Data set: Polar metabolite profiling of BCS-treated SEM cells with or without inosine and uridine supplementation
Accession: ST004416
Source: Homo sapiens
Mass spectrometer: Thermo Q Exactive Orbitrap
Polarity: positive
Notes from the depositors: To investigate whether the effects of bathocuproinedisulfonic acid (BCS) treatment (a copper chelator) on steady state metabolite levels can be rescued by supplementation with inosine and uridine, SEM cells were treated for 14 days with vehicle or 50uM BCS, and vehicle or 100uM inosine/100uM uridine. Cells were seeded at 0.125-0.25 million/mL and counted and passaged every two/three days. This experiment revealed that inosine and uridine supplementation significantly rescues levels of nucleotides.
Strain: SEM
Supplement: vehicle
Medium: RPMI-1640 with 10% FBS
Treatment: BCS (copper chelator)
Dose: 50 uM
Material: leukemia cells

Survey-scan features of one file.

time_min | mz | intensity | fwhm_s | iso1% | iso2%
8.89 | 459.074 | 1.3e6 | 15 | 20 | -
8.99 | 262.050 | 4.6e6 | 40 | - | -
8.99 | 245.113 | 1.4e6 | 16 | 11 | -
8.99 | 301.052 | 9.7e5 | 29 | - | -
9.07 | 428.036 | 5.2e6 | 24 | - | -
9.07 | 608.089 | 2.8e6 | 16 | - | -
9.13 | 204.087 | 2.0e6 | 18 | 8 | -
9.13 | 296.064 | 1.7e6 | 22 | - | -
9.16 | 118.086 | 5.8e6 | 30 | - | -
9.16 | 102.055 | 3.1e6 | 15 | - | -
9.16 | 130.159 | 2.8e6 | 122 | - | -
9.18 | 184.066 | 1.2e6 | 27 | - | -
9.22 | 166.071 | 2.3e7 | 20 | 6 | 1
9.24 | 120.065 | 1.8e6 | 29 | - | -
9.24 | 191.066 | 1.1e6 | 20 | - | -
9.28 | 360.113 | 2.3e6 | 24 | 14 | 5
9.28 | 231.097 | 1.9e6 | 16 | 8 | -
9.30 | 192.050 | 1.5e7 | 21 | 8 | -
9.30 | 293.097 | 3.6e6 | 17 | - | -
9.32 | 210.061 | 1.7e7 | 20 | 6 | 2
9.32 | 233.027 | 1.2e7 | 17 | 7 | 2
9.32 | 174.040 | 4.8e6 | 23 | 7 | -
9.32 | 365.068 | 3.6e6 | 27 | - | -
9.32 | 338.341 | 2.6e6 | 164 | 24 | -
9.32 | 224.076 | 1.3e6 | 38 | - | -
9.32 | 156.029 | 1.1e6 | 21 | - | -
9.34 | 228.071 | 1.7e6 | 12 | 10 | -
9.34 | 241.031 | 1.1e6 | 16 | - | -
9.36 | 249.045 | 1.9e6 | 16 | - | -
9.36 | 402.087 | 1.3e6 | 8 | - | -
9.36 | 407.043 | 9.8e5 | 15 | - | -
9.38 | 131.034 | 1.1e6 | 24 | - | -
9.38 | 428.083 | 1.0e6 | 23 | 16 | -
9.39 | 212.095 | 1.1e7 | 193 | - | -
9.41 | 337.087 | 9.1e5 | 15 | - | -
9.45 | 363.053 | 1.4e6 | 39 | - | -
9.47 | 231.011 | 7.8e6 | 15 | 7 | 2
9.47 | 226.056 | 1.5e6 | 13 | - | -
9.49 | 165.087 | 3.0e6 | 5 | - | -
9.49 | 263.123 | 2.2e6 | 16 | 10 | -
